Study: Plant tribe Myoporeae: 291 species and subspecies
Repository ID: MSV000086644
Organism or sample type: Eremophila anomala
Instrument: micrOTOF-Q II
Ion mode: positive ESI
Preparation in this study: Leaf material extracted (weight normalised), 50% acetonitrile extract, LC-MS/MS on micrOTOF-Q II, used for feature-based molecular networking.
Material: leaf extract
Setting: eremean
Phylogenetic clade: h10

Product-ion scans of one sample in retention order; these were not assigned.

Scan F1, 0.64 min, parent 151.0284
Product m/z = 66.0184,67.0212,68.9817,69.9829,70.9793,82.0140,83.0176,86.9920,96.9899,110.0073,111.0096,112.0047,128.0181,129.0217
height = 348,72,1000,89,117,224,59,239,241,537,74,79,270,56

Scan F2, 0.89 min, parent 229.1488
Product m/z = 60.0807,68.0455,70.0648,84.0830,96.0393,98.0617,114.0510,114.0911,116.0783,124.0752,141.0835,142.0868,167.0712,167.0975
height = 129,83,864,81,79,60,179,103,61,110,65,1000,113,91

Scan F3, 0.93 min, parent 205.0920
Product m/z = 91.0527,115.0554,117.0647,118.0642,119.0768,132.0778,142.0654,143.0704,144.0789,146.0603,147.0599,159.0900,170.0594,188.0723
height = 128,151,144,933,134,190,161,395,253,1000,102,184,138,112

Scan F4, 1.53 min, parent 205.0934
Product m/z = 91.0548,115.0550,117.0667,118.0653,119.0703,130.0660,132.0805,142.0674,143.0750,144.0828,146.0606,159.0938,170.0607,188.0711
height = 82,82,85,966,94,148,219,114,194,420,1000,164,166,107

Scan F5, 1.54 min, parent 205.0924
Product m/z = 115.0549,117.0651,118.0651,119.0673,130.0670,132.0811,142.0648,143.0728,144.0815,146.0612,147.0653,159.0935,170.0596,188.0702
height = 89,112,1000,100,123,311,193,280,411,978,114,135,213,145

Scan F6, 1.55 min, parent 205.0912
Product m/z = 115.0538,117.0609,118.0657,119.0671,130.0663,132.0815,142.0672,143.0727,144.0812,146.0614,147.0649,159.0903,170.0624,188.0733
height = 107,89,980,97,158,331,184,262,459,1000,125,144,184,85

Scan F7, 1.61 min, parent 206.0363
Product m/z = 118.0650,119.0672,130.0636,132.0819,142.0648,143.0754,144.0789,146.0599,147.0608,159.0894,160.0393,170.0595,178.0507,188.0692
height = 903,105,117,212,139,259,369,1000,188,145,173,130,177,126

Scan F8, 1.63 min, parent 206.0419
Product m/z = 117.0699,118.0644,119.0648,130.0643,132.0806,142.0643,143.0721,144.0820,146.0606,147.0655,159.0938,160.0395,170.0612,178.0484
height = 147,1000,160,135,225,139,290,316,935,98,138,391,247,354

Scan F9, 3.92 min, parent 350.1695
Product m/z = 85.0648,99.0439,105.0665,133.1019,134.0997,159.0802,177.0916,179.1065,180.1078,195.1035,196.1062,197.1171,198.1113,279.1165
height = 293,100,87,209,93,110,178,1000,115,411,97,312,109,150

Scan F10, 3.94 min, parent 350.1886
Product m/z = 81.0677,85.0676,131.0863,133.0977,141.0577,149.0937,151.1103,159.0828,177.0948,179.1061,180.1114,195.0988,196.1029,197.1186
height = 120,250,61,232,59,121,84,78,200,1000,146,368,126,275

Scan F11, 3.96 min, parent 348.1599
Product m/z = 85.0646,105.0685,131.0865,133.1005,149.0989,159.0777,177.0900,179.1080,180.1147,183.0870,195.1017,196.1040,197.1177,279.1215
height = 419,91,97,184,173,270,450,1000,124,80,896,97,302,98

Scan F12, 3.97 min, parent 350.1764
Product m/z = 81.0678,85.0636,105.0697,133.1010,149.0935,159.0782,177.0948,178.0936,179.1052,180.1109,195.1006,196.1032,197.1197,198.1210
height = 94,240,122,333,83,80,134,72,1000,124,329,134,176,76

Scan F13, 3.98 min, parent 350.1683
Product m/z = 85.0673,99.0480,133.1014,149.0984,151.1098,159.0817,160.0819,161.0941,177.0915,179.1069,180.1068,195.1018,196.1062,197.1141
height = 155,60,132,81,65,92,57,54,230,1000,151,341,81,257

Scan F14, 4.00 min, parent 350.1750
Product m/z = 85.0661,105.0727,133.1030,149.0947,151.1134,159.0790,177.0911,178.0952,179.1049,180.1095,181.1204,195.1018,196.1008,197.1172
height = 254,57,152,96,61,67,234,59,1000,101,54,240,138,342

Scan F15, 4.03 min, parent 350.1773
Product m/z = 85.0654,93.0668,105.0696,133.1015,149.0957,151.1088,159.0797,159.1109,177.0928,179.1072,195.1008,196.1043,197.1137,198.1344
height = 355,79,94,170,149,140,73,64,165,1000,276,74,358,70

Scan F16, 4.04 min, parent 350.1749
Product m/z = 85.0652,86.0669,105.0689,133.0994,151.1132,161.0945,177.0939,178.0923,179.1066,180.1097,195.1040,196.1015,197.1203,198.1168
height = 312,61,64,116,103,110,214,69,1000,70,315,147,268,62

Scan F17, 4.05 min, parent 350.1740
Product m/z = 85.0647,105.0699,115.0415,133.0995,151.1115,159.0764,172.0696,177.0908,179.1057,180.1131,195.1005,196.0999,197.1194,197.1720
height = 400,107,79,164,219,101,79,202,1000,149,623,92,378,76

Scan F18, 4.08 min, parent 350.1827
Product m/z = 81.0687,85.0657,133.0991,149.0992,151.1087,159.0804,177.0906,178.0937,179.1057,180.1081,195.1020,196.1015,197.1171,198.1212
height = 64,331,156,97,105,93,168,62,1000,132,310,78,336,65

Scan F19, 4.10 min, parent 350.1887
Product m/z = 85.0639,105.0812,123.1131,133.1014,149.0918,151.1114,161.1170,177.0925,178.0866,179.1072,180.1108,195.1010,196.1069,197.1164
height = 190,50,43,169,60,90,47,241,50,1000,143,319,113,404

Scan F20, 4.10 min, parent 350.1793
Product m/z = 81.0705,85.0654,105.0694,133.1028,151.1082,159.0800,177.0901,178.0979,179.1071,180.1083,195.0994,196.1048,197.1158,237.1146
height = 53,375,80,127,164,78,179,58,1000,132,306,77,462,87

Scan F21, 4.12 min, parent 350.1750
Product m/z = 85.0656,97.0336,105.0697,133.1002,149.0956,151.1132,159.0827,177.0911,179.1060,180.1109,195.1024,196.1045,197.1158,279.1200
height = 215,64,74,168,63,63,84,147,1000,124,406,84,202,56

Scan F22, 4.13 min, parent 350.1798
Product m/z = 85.0648,95.0871,133.1018,151.1120,159.0777,161.0894,177.0913,179.1070,180.1153,195.1016,196.1031,197.1152,233.1128,237.1092
height = 346,57,272,76,49,51,197,1000,167,334,140,344,52,55

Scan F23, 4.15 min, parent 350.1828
Product m/z = 81.0688,85.0644,105.0709,109.0981,133.1010,151.1110,159.0795,177.0912,179.1058,180.1113,195.1016,196.1058,197.1187,198.1185
height = 52,279,64,49,190,73,133,174,1000,156,204,116,375,83

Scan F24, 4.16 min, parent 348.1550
Product m/z = 85.0645,91.0541,97.0291,133.0978,149.0971,151.1138,159.0787,177.0911,179.1076,195.1032,196.1040,197.1195,277.1075,277.1384
height = 605,71,69,220,119,90,199,528,1000,750,193,412,81,79

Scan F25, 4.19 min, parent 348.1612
Product m/z = 81.0678,85.0643,131.0862,133.1024,147.0795,149.0949,151.1150,159.0801,177.0904,179.1063,180.1087,195.1024,196.1037,197.1168
height = 62,388,99,145,53,187,103,227,417,986,91,1000,158,415

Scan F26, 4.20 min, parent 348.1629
Product m/z = 85.0644,99.0468,131.0868,133.0993,149.0941,151.1104,159.0804,177.0916,178.0977,179.1066,195.1026,196.1067,197.1165,231.0987
height = 380,68,63,154,144,92,96,416,63,849,1000,118,282,75

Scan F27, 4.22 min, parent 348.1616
Product m/z = 85.0648,131.0825,133.0991,151.1086,159.0807,177.0906,178.0971,179.1070,195.1034,196.1047,197.1156,237.1046,277.1088,279.1136
height = 442,79,187,112,93,379,60,1000,625,120,318,57,61,69

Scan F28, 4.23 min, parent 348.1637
Product m/z = 85.0639,105.0714,119.0811,131.0822,133.0986,149.0982,151.1078,159.0798,177.0909,179.1059,195.1033,196.0979,197.1162,279.1211
height = 379,100,71,78,184,119,77,148,470,876,1000,78,595,92

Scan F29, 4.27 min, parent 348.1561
Product m/z = 85.0645,97.0273,99.0425,131.0844,133.1027,149.0932,159.0796,177.0913,179.1075,195.1018,196.1081,197.1136,237.1111,277.1079
height = 513,93,82,74,176,208,227,533,913,1000,137,402,76,81

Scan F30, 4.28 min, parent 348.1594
Product m/z = 85.0646,131.0867,133.1009,141.0540,149.0939,151.1168,159.0809,177.0925,179.1068,195.1030,196.1060,197.1164,237.1120,277.1058
height = 488,76,208,72,130,114,217,329,1000,935,120,384,74,101
